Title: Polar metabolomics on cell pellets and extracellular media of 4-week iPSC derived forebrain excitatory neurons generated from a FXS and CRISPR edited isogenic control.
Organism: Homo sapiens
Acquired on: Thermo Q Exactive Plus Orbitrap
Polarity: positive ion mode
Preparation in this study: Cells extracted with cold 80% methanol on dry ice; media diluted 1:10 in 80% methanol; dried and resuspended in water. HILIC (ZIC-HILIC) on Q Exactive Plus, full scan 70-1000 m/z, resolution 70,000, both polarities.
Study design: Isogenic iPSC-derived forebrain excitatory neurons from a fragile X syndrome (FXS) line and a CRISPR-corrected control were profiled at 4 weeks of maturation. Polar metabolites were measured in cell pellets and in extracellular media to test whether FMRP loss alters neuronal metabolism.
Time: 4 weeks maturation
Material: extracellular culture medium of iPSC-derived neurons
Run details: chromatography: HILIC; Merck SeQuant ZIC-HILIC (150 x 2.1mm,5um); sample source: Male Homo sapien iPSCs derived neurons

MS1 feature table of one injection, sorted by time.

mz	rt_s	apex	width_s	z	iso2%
209.165	955	4.8e4	20	-	-
130.098	955	4.5e4	9	-	-
161.092	955	4.4e4	12	-	-
196.108	955	4.2e4	29	-	-
103.132	955	4.0e4	17	-	-
192.102	956	4.4e4	13	-	-
151.035	956	4.4e4	10	-	-
185.129	956	4.0e4	14	-	-
272.186	958	7.2e4	98	-	-
126.075	958	5.1e4	17	-	-
71.069	958	4.5e4	10	-	-
189.123	958	3.6e4	20	-	-
164.921	959	4.7e4	33	-	-
241.216	959	4.2e4	6	-	-
157.989	959	3.9e4	35	-	-
202.144	959	3.9e4	25	-	-
225.196	959	3.7e4	14	-	-
187.144	961	5.8e4	50	-	-
112.059	961	4.5e4	33	-	-
107.086	961	4.3e4	19	-	-
220.206	961	3.7e4	10	-	-
244.903	962	4.9e4	13	-	-
113.060	962	4.9e4	14	-	-
235.181	962	4.7e4	26	-	-
296.926	963	1.4e5	55	-	-
126.086	963	4.1e4	12	-	-
136.950	965	1.2e5	175	-	-
123.117	965	4.8e4	9	-	-
266.080	965	3.5e4	13	-	-
160.965	968	4.9e4	35	-	-
422.865	969	4.5e4	16	-	-
212.033	969	4.3e4	20	-	-
140.959	969	4.1e4	10	-	-
373.322	969	4.1e4	17	-	-
365.207	969	3.4e4	12	-	-
219.983	971	5.9e4	105	-	-
227.164	971	5.0e4	16	-	-
237.196	971	4.1e4	13	-	-
202.922	974	2.0e5	75	-	-
178.086	974	5.2e4	23	-	-
242.879	974	3.9e4	10	-	-
186.944	975	4.0e5	88	-	-
192.102	975	4.1e4	16	-	-
144.928	976	6.7e5	46	-	-
204.923	976	6.2e4	33	-	-
362.898	976	5.9e4	32	-	-
378.874	976	5.3e4	32	-	-
300.897	976	4.1e4	9	-	-
185.165	978	4.4e4	16	-	-
184.920	979	7.6e4	40	-	-
188.942	979	6.1e4	40	-	-
250.892	981	1.3e5	39	-	-
400.857	981	5.1e4	32	-	-
189.114	981	4.0e4	10	-	-
226.937	982	2.6e5	39	-	-
165.113	982	4.1e4	9	-	-
186.912	984	1.5e5	39	-	-
173.082	984	4.1e4	9	-	-
